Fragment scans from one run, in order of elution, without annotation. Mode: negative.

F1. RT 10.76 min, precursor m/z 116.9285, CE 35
DOMINANT: 99.9253, 116.9279 | MINOR: 73.0291

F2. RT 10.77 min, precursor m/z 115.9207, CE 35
DOMINANT: 99.9253, 115.9201 | MINOR: 83.9304

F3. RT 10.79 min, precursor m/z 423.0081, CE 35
DOMINANT: 278.9854, 298.9922 | INTERMEDIATE: 318.9987, 228.9887, 256.9835, 314.9861, 250.9933, 68.9953, 248.9951, 112.9851, 116.9952, 222.9987, 362.9885, 92.9954, 342.9807, 266.9873, 204.9891, 182.9874, 192.9893, 108.9902, 270.9997 | MINOR: 275.0111, 234.9978, 240.9887, 274.9926, 128.9964, 258.9989, 216.9896, 146.9866, 252.9911, 318.9800, 246.9996, 264.9884, 215.0122, 199.0002, 154.9922

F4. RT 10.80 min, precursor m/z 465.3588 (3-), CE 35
DOMINANT: 465.3571, 421.3678 | INTERMEDIATE: 447.3469, 300.9897, 405.3367, 320.9960 | MINOR: 341.0022, 280.9833, 361.0084, 403.3570, 272.9946, 422.3714, 281.0199, 261.0137, 364.9831, 448.3505, 301.0267, 429.3363, 445.0119, 252.9888, 295.2271, 384.9897, 321.0321, 293.0012, 381.0143, 340.9816, 178.2940, 255.0041, 321.9997, 301.9929, 425.0061, 342.0055

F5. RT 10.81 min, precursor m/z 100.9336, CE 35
DOMINANT: 100.9330, 83.9303 | MINOR: 57.0341

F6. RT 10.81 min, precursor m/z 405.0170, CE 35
DOMINANT: 240.9891, 260.9953, 281.0014 | INTERMEDIATE: 301.0082, 254.9860, 361.3117, 112.9851, 92.9954, 204.9889, 278.9858, 276.9894, 108.9901, 231.0045, 304.9846, 238.9935, 216.9899, 116.9955, 324.9901, 68.9954 | MINOR: 192.9892, 146.9869, 241.9926, 321.0144, 190.9925, 94.9945, 185.0020, 209.0027, 228.9891, 170.9870, 232.9844, 128.9964, 233.0028, 344.9974, 258.9990, 236.9966, 217.0085

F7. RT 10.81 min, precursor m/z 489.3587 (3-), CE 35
DOMINANT: 489.3567 | INTERMEDIATE: 445.3673, 471.3464 | MINOR: 427.3574, 345.2784, 149.6206, 408.9891, 305.0030, 149.6102, 149.6307, 373.2731, 365.0018, 344.9955, 320.9957, 324.9903, 388.9824, 300.9894, 195.1018, 223.1699, 469.0062, 389.0026, 316.9829, 448.9842, 428.9987, 322.9929, 325.0097, 341.0024, 284.9962, 297.0150, 385.0089, 428.9757, 389.2690, 359.2585, 265.1800, 345.0159, 342.9801

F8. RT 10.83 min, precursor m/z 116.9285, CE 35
DOMINANT: 99.9252, 116.9279 | MINOR: 73.0291, 100.9254

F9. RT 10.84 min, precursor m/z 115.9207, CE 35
DOMINANT: 99.9252, 115.9201 | MINOR: 83.9304

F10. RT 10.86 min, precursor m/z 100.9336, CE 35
DOMINANT: 100.9331, 83.9304 | MINOR: 57.0341

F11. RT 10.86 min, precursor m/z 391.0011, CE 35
DOMINANT: 266.9856, 216.9888, 286.9920 | INTERMEDIATE: 116.9952, 92.9952, 347.2949, 146.9872, 306.9986, 244.9840, 112.9851, 68.9953, 108.9903 | MINOR: 178.9925, 330.9800, 290.9874, 128.9963, 234.9983, 255.8377, 246.9988, 242.9864, 264.9899, 226.9928, 262.9933, 198.9995, 350.9867, 162.9985, 218.9867, 228.8610, 190.9927, 270.9984, 302.9860, 170.9873, 282.9803, 229.8590, 247.0184, 87.0084

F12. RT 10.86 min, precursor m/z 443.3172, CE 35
DOMINANT: 443.3152, 250.9927 | INTERMEDIATE: 278.9869, 112.9849, 270.9989, 298.9931, 68.9953, 399.3253, 59.0134, 279.0236, 255.0043, 83.0497, 233.0024, 314.9850, 342.9803, 222.9983, 299.0110, 279.0044, 223.1690, 202.9918, 239.0116, 258.9811, 290.9864, 216.9890, 92.9952, 128.9963, 230.9864, 87.0082, 238.9917, 228.9892, 143.0706, 259.0168, 234.9975, 296.9945, 94.9944, 294.9985

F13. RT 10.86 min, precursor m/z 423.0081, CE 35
DOMINANT: 278.9857, 298.9922 | INTERMEDIATE: 318.9986, 228.9891, 248.9956, 145.0865, 116.9953, 92.9952, 112.9851, 256.9839, 314.9863, 276.9893, 250.9930, 68.9954, 266.9857, 274.9933, 230.9870, 302.9878, 128.9962, 154.9924, 214.9931, 246.9980, 234.9983, 294.9799, 190.9928, 206.9873 | MINOR: 182.9867, 226.9930, 146.9872, 170.9874, 231.0064, 125.0968, 334.9922, 212.9960, 316.9833, 204.9897

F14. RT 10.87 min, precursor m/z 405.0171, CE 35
DOMINANT: 240.9884, 260.9945, 281.0006 | INTERMEDIATE: 301.0071, 254.9855, 361.3097, 92.9952, 231.0041, 154.9918, 204.9887, 276.9887, 228.9893, 278.9847, 112.9852, 304.9840, 238.9929, 256.9835, 324.9902 | MINOR: 68.9954, 212.9955, 170.9869, 190.9922, 108.9902, 233.0031, 216.9892, 284.9785, 146.9868, 140.9957, 116.9955, 128.9961, 296.9955, 116.9281, 214.9925, 205.0074, 344.9968, 268.9831

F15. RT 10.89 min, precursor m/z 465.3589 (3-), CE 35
DOMINANT: 465.3568 | INTERMEDIATE: 447.3467, 421.3677, 300.9898, 320.9960, 341.0020 | MINOR: 403.3569, 280.9832, 361.0080, 272.9948, 281.0200, 261.0139, 252.9888, 445.0102, 404.9967, 301.0266, 448.3507, 321.0325, 364.9830, 384.9898, 381.0144, 293.0015, 255.0047, 149.6214, 422.3714, 321.9991, 309.2430, 425.0045, 340.9820, 279.2320, 429.3363, 301.9927, 338.9860, 149.6110, 275.0106, 342.0051

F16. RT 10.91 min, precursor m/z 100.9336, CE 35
DOMINANT: 100.9331, 83.9304

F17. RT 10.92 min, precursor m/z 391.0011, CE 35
DOMINANT: 266.9857, 216.9888, 286.9919 | INTERMEDIATE: 116.9953, 218.9870, 92.9953, 108.9901, 222.9991, 203.0121, 178.9924, 290.9865, 302.9861, 68.9954, 87.0083, 238.9930, 214.9924, 330.9809, 262.9929, 190.9922, 242.9870 | MINOR: 202.9928, 244.9840, 132.9903, 200.9964, 264.9897, 112.9852, 310.9943, 128.9961, 258.9991, 306.9989, 155.0113, 282.9987, 170.9872, 182.9873, 97.0655, 180.9900

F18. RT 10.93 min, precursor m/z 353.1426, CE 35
DOMINANT: 116.9279, 100.9331, 84.9382 | INTERMEDIATE: 99.9252, 353.1409, 228.9886 | MINOR: 248.9950, 116.9951, 92.9953, 216.9889, 128.9961, 178.9918, 154.9920, 117.9281, 68.9954

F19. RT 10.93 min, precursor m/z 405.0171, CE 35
DOMINANT: 240.9888, 260.9951, 281.0012 | INTERMEDIATE: 301.0082, 254.9858, 276.9892, 92.9954, 231.0048, 216.9893, 68.9955, 154.9923, 204.9888, 190.9924, 278.9859, 116.9956 | MINOR: 212.9966, 112.9853, 128.9964, 238.9933, 324.9904, 209.0025, 146.9873, 228.9893, 170.9871, 99.9257, 304.9844, 343.3000, 296.9960, 233.0031, 94.9946, 344.9967, 268.9843, 188.9965, 166.9932, 387.2903, 256.9842

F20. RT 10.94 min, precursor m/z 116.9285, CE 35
DOMINANT: 99.9252, 116.9279 | MINOR: 100.9254, 73.0291

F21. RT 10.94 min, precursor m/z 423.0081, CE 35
DOMINANT: 278.9854, 298.9920 | INTERMEDIATE: 318.9986, 228.9888, 248.9952, 250.9932, 92.9952, 112.9850, 116.9954, 314.9859, 170.9871, 222.9980, 68.9954, 276.9897, 204.9893, 108.9903, 128.9962, 266.9865, 164.9962, 256.9843, 210.9986, 214.9927, 274.9939 | MINOR: 254.9869, 342.9805, 226.9931, 234.9993, 202.9923, 339.0056, 144.9910, 154.9921, 230.9877, 166.9922, 246.9990, 158.9869, 206.9869

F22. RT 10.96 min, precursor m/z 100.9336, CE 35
DOMINANT: 100.9330, 83.9304 | MINOR: 57.0342

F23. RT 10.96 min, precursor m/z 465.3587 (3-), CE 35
DOMINANT: 465.3569, 421.3679 | INTERMEDIATE: 447.3469, 300.9900, 320.9962, 279.2321, 341.0023, 403.3572 | MINOR: 280.9833, 361.0083, 272.9952, 281.0200, 261.0137, 384.9898, 293.0014, 301.0266, 364.9825, 422.3713, 445.0108, 321.0327, 381.0148, 252.9888, 425.0038, 404.9972, 340.9821, 255.0045, 365.0023, 448.3501, 149.6160, 149.6263, 321.9998, 313.0085, 301.9937, 397.2045, 342.0054, 298.9939

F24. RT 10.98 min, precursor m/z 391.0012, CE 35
DOMINANT: 266.9856, 216.9888, 286.9919 | INTERMEDIATE: 116.9953, 218.9871, 302.9860, 178.9921, 68.9953, 262.9927, 146.9870, 92.9952, 112.9851, 306.9983, 330.9811, 290.9872, 264.9895, 162.9989 | MINOR: 242.9870, 238.9929, 152.9962, 247.0181, 254.9871, 182.9872, 222.9989, 227.0124, 132.9902, 183.0061, 108.9904, 203.0117, 154.9922, 202.9930, 179.0118, 236.9956, 130.9920, 214.9925, 166.9922

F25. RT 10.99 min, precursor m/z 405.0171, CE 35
DOMINANT: 240.9890, 260.9952, 281.0014 | INTERMEDIATE: 254.9860, 301.0081, 92.9954, 112.9853, 278.9862, 276.9892, 256.9840, 231.0049, 204.9893, 116.9958, 108.9902, 192.9894, 68.9955, 94.9947, 228.9893, 324.9913, 154.9925, 233.0036, 190.9926 | MINOR: 304.9845, 344.9968, 238.9931, 170.9875, 252.9894, 216.9891, 241.9921, 296.9958, 235.0000, 116.9283, 146.9870, 268.9837, 194.9873, 178.9930

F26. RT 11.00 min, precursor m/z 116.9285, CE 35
DOMINANT: 99.9253, 116.9279 | MINOR: 100.9254

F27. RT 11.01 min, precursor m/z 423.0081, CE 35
DOMINANT: 278.9856, 298.9922 | INTERMEDIATE: 318.9983, 248.9953, 228.9888, 250.9931, 68.9954, 92.9952, 116.9953, 112.9850, 215.0121, 256.9841, 266.9866, 314.9860, 342.9810, 239.0121, 294.9808, 378.3448, 154.9921, 259.0178 | MINOR: 362.9873, 404.3246, 59.0135, 276.9899, 195.0061, 57.0343, 254.9871, 232.9845, 219.0054, 279.9889, 108.9902, 270.9993, 202.9924, 255.0045, 230.9881, 234.9993

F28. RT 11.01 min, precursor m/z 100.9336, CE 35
DOMINANT: 100.9331, 83.9304

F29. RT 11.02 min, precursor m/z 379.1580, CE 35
DOMINANT: 116.9280, 99.9253, 100.9331, 84.9382 | INTERMEDIATE: 379.1575 | MINOR: 117.9281

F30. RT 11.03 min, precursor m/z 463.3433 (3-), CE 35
DOMINANT: 463.3416, 419.3521 | INTERMEDIATE: 401.3416 | MINOR: 445.3314, 171.1023, 319.2638, 297.2430, 420.3560, 255.0045, 318.9805, 338.9865, 299.0112, 275.0107, 298.9940, 279.0045, 241.1804, 319.0175, 295.2273, 402.9799, 319.0002, 358.9923, 278.9872, 290.9859, 277.2163, 362.9864, 339.0064, 250.9934, 382.9923, 383.3305

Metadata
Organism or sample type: Homo sapiens
MS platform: Thermo Orbitrap Fusion Lumos Tribrid
Study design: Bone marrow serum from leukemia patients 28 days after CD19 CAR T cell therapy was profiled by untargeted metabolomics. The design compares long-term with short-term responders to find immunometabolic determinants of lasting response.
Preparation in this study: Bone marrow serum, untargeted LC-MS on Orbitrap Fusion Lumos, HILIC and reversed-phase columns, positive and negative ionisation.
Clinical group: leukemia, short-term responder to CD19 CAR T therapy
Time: day 28 after CAR T infusion
Material: bone marrow serum
Method: reversed-phase negative
Treatment: CD19 CAR T cell therapy
Project: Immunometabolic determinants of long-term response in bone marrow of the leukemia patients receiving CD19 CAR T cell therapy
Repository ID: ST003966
